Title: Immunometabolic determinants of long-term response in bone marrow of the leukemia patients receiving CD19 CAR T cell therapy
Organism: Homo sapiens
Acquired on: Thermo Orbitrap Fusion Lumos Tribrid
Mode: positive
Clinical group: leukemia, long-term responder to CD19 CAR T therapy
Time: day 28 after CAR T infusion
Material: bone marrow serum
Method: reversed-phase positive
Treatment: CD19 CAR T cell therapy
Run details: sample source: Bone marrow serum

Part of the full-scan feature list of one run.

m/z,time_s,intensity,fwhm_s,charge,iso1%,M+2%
578.7385,581,9.8e5,8,-,-,-
680.4665,581,8.9e5,8,-,-,-
112.5195,581,8.3e5,8,-,-,-
441.3298,582,3.5e6,7,2,45,-
431.3157,582,2.9e6,3,-,-,-
452.2774,582,2.9e6,3,-,-,-
549.8898,582,2.7e6,5,2,49,-
348.1103,582,2.3e6,2,-,-,-
349.1085,582,1.9e6,3,-,-,-
432.8165,582,1.5e6,7,-,-,-
560.8809,582,1.4e6,6,2,63,-
433.3182,582,1.3e6,5,-,-,-
677.9541,582,1.1e6,6,2,62,-
688.9766,582,9.3e5,7,2,71,-
627.1020,582,8.5e5,9,3,93,-
864.6248,582,5.6e6,7,1,50,14
792.5496,582,1.5e6,7,1,71,-
443.8074,582,7.7e5,4,-,-,-
542.3244,583,4.6e6,3,1,33,-
666.9636,583,9.2e5,7,2,90,-
630.4789,584,5.8e6,7,1,36,7
144.9821,584,2.9e6,23,-,-,-
559.4060,584,2.1e6,7,-,-,-
549.0535,584,1.9e6,7,3,84,-
534.3780,584,1.3e6,8,3,91,-
814.5624,584,1.0e6,9,2,104,-
141.9586,584,9.6e5,72,-,-,-
327.0782,584,8.4e5,2,-,-,-
241.1984,584,5.3e6,53,-,-,-
654.4667,584,2.4e6,7,-,-,-
327.2146,584,1.1e6,2,-,-,-
636.4386,584,7.8e5,9,-,-,-
541.3762,584,6.8e5,6,2,52,-
199.1693,585,3.8e6,3,-,-,-
527.8768,585,2.1e6,7,2,59,-
366.2849,585,1.7e6,2,-,-,-
371.2405,585,1.4e6,2,-,-,-
154.9902,585,1.1e6,72,-,-,-
612.7612,585,1.1e6,7,-,-,-
349.2586,585,1.1e6,2,-,-,-
644.9503,585,1.3e6,7,2,76,-
538.8678,585,1.3e6,6,2,53,-
1054.7451,585,8.6e5,8,1,68,-
123.0804,586,3.1e6,11,-,-,-
770.5361,586,2.6e6,8,2,80,-
411.1821,586,1.7e6,3,-,-,-
490.2800,586,1.5e6,2,1,21,-
124.0868,586,1.4e6,4,-,-,-
597.7516,586,1.2e6,8,-,-,-
793.0510,586,1.1e6,10,-,-,-
369.1569,586,1.3e6,3,-,-,-
410.1838,586,1.2e6,3,-,-,-
655.9411,586,1.2e6,7,2,72,-
370.1552,586,1.1e6,2,-,-,-
612.4232,586,1.1e6,9,-,-,-
633.9280,586,1.0e6,8,2,71,-
654.9682,586,8.2e5,8,-,-,-
431.3157,587,5.5e6,3,1,21,-
748.5234,587,4.0e6,8,2,79,-
478.2929,587,3.6e6,3,1,33,-
505.8635,587,2.6e6,6,2,67,-
583.0761,587,1.8e6,7,3,74,-
1010.7189,587,1.8e6,6,1,48,-
297.2428,587,1.5e6,3,-,-,-
622.9371,587,1.5e6,8,2,82,-
279.2319,587,1.4e6,3,-,-,-
516.8546,587,1.4e6,8,-,-,-
601.4253,587,1.4e6,7,2,37,-
728.9879,587,9.2e5,8,-,-,-
337.2740,587,9.2e5,4,-,-,-
342.3002,587,7.8e5,2,-,-,-
586.4527,588,3.8e6,6,1,30,11
598.0860,588,1.7e6,3,-,-,-
285.0946,588,1.3e6,5,-,-,-
283.6303,588,9.5e5,4,-,-,-
292.1097,588,7.3e5,2,-,-,-
537.8944,588,7.0e5,8,-,-,-
519.7025,588,1.5e6,10,3,79,-
505.0273,588,8.1e5,7,3,85,-
569.0693,588,7.6e5,10,-,-,-
291.6106,588,7.6e5,3,-,-,-
200.2009,589,3.3e6,3,-,-,-
112.5195,589,1.0e6,7,-,-,-
717.9975,589,8.2e5,7,2,82,-
726.5104,589,4.9e6,8,2,82,-
483.8504,589,2.2e6,7,2,53,-
553.7254,589,1.7e6,8,-,-,-
600.9241,589,1.5e6,8,1,35,-
611.9147,589,1.3e6,6,-,-,-
592.4111,589,9.7e5,7,-,-,-
277.2162,589,8.2e5,6,-,-,-
517.3562,589,7.0e5,7,-,-,-
966.6925,590,2.5e6,7,1,58,19
646.7845,590,8.8e5,8,-,-,-
554.3936,590,8.5e5,7,-,-,-
578.9107,591,2.8e6,6,2,49,-
568.3985,591,1.5e6,10,3,82,-
280.1095,591,1.1e6,3,-,-,-
704.4970,591,6.5e6,8,2,66,-
239.1643,591,2.3e6,2,-,-,-
